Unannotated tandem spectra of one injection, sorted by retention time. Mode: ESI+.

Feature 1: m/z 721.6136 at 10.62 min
121.0973;12.8,
131.0833;8.2,
161.1231;15.0,
164.1512;8.7,
197.1293;10.4,
239.2349;9.3,
263.2373;14.8,
335.2597;8.6,
393.2964;8.3,
411.3488;20.6,
457.2284;12.5,
576.4923;11.0,
599.4973;24.1,
600.5167;33.2,
601.5087;12.7,
621.4841;35.1,
622.4842;39.2,
625.5118;8.7,
718.6161;19.1,
719.4494;15.3,
719.6007;16.2,
721.6115;100.0

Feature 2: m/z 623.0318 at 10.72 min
125.9849;7.8,
167.9981;9.2,
247.9868;7.1,
289.9437;7.9,
290.9247;11.4,
331.9509;25.6,
349.9638;9.4,
351.9645;7.9,
393.9712;23.1,
395.9685;10.5,
413.9796;16.6,
415.9681;16.1,
455.9799;15.8,
457.9809;13.2,
475.9907;21.5,
477.9883;34.0,
478.9655;6.7,
540.0050;100.0,
541.0220;14.3,
558.0240;32.9,
621.4235;6.4,
623.0329;77.1

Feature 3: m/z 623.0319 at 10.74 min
248.9196;6.0,
269.9352;6.1,
288.9272;6.1,
289.9958;7.9,
291.9351;6.6,
292.9211;10.6,
309.9486;8.1,
331.9474;9.8,
351.9562;8.6,
393.9603;15.3,
415.9701;16.3,
455.9898;17.5,
475.9965;31.3,
476.9933;8.6,
477.9919;43.9,
496.0136;6.7,
540.0047;80.1,
541.0143;14.0,
558.0208;33.2,
559.0108;6.6,
621.4182;6.5,
623.0300;100.0

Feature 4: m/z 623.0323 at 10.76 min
125.9884;6.3,
267.9435;6.1,
289.9450;6.3,
291.9334;7.3,
292.9335;8.5,
311.9513;6.5,
331.9521;13.0,
333.9538;7.4,
351.9536;9.3,
353.9541;5.6,
393.9748;14.1,
411.9886;7.1,
413.9790;18.5,
415.9781;16.1,
455.9848;22.8,
475.9922;21.4,
477.9865;41.4,
478.9969;6.1,
540.0053;90.0,
541.0105;14.6,
558.0146;46.1,
623.0330;100.0

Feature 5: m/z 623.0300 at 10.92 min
245.9422;7.5,
291.9400;11.2,
331.9480;21.9,
351.9591;7.7,
352.9480;5.9,
391.9714;15.5,
393.9723;37.6,
411.9706;8.3,
413.9752;14.9,
415.9720;14.6,
416.9532;5.8,
455.9877;23.9,
457.9816;12.3,
475.9926;24.6,
477.9884;50.5,
478.9744;7.4,
540.0045;93.3,
541.0021;9.3,
558.0186;32.0,
559.0236;9.1,
602.0161;5.8,
623.0311;100.0

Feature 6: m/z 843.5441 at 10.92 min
149.0979;4.0,
151.9837;4.1,
153.1350;5.2,
189.1591;3.9,
222.1134;4.0,
270.1537;3.7,
313.2744;3.8,
353.2661;4.3,
377.2701;5.5,
491.2147;6.4,
503.2436;42.9,
504.2466;26.8,
505.2520;4.4,
521.2485;10.1,
565.2457;100.0,
566.2510;47.9,
567.2443;4.1,
613.5027;5.1,
615.4899;20.4,
616.5025;8.5,
617.4997;5.1,
843.5423;9.7

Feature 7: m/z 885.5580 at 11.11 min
353.2758;4.0,
459.2267;4.0,
473.2257;3.8,
474.2426;3.4,
487.2489;5.0,
503.2423;4.2,
515.2433;37.3,
516.2505;9.8,
519.2411;3.0,
547.2615;3.6,
548.2717;6.7,
575.2656;100.0,
576.2708;24.3,
577.2706;4.1,
593.2720;32.9,
594.2726;6.7,
595.2807;3.8,
608.2583;5.8,
613.4890;3.6,
615.4880;6.0,
869.5573;4.9,
885.5516;33.4

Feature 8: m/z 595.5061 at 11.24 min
157.0972;4.3,
265.2389;5.9,
317.2075;100.0,
318.2104;13.9,
533.2621;8.2,
593.2670;7.3

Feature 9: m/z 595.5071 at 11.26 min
227.1985;7.6,
239.0953;6.0,
263.1233;6.3,
312.3250;5.2,
317.2088;100.0,
318.2144;14.7,
319.2084;6.4,
464.2159;5.1,
533.2487;6.7,
592.5681;6.0,
593.2777;9.4,
593.4383;7.5

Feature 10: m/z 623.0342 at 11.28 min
151.1459;8.0,
185.9461;6.2,
203.9805;8.0,
270.9147;7.2,
289.9424;9.3,
291.9344;7.2,
292.9214;6.5,
309.9514;7.2,
331.9489;6.0,
371.9680;6.3,
393.9623;15.7,
415.9759;6.2,
416.9692;6.3,
455.9834;11.1,
457.0023;6.5,
457.9939;6.3,
475.9925;12.9,
477.9792;17.6,
540.0060;100.0,
540.9982;5.9,
558.0196;27.7,
623.0310;52.0

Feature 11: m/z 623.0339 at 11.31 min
125.9881;12.4,
289.9387;16.6,
331.9500;22.3,
349.9665;13.2,
351.9666;17.0,
355.3768;13.0,
365.9911;13.2,
373.9657;25.3,
393.9704;20.2,
395.9653;13.2,
395.9888;12.6,
413.9890;14.0,
415.9685;40.1,
475.9954;37.9,
477.9862;36.1,
540.0123;100.0,
541.0020;19.8,
542.0213;13.2,
558.0055;17.6,
558.0370;21.2,
621.3480;13.0,
623.0306;74.5

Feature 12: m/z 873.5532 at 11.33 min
97.0977;2.3,
535.2305;55.5,
536.2362;17.3,
537.2377;4.0,
567.2581;2.4,
593.2840;11.9,
594.2513;15.7,
595.2544;100.0,
596.2574;34.5,
597.2749;4.0,
871.5749;2.9,
873.5519;47.9

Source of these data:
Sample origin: Atta texana
Acquired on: maXis
This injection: extract: dichloromethane-methanol (2:1); material: fungus garden; method: C18 reversed phase LC, maXis Q-TOF, ESI positive; setting: fungus garden layer A
Dataset: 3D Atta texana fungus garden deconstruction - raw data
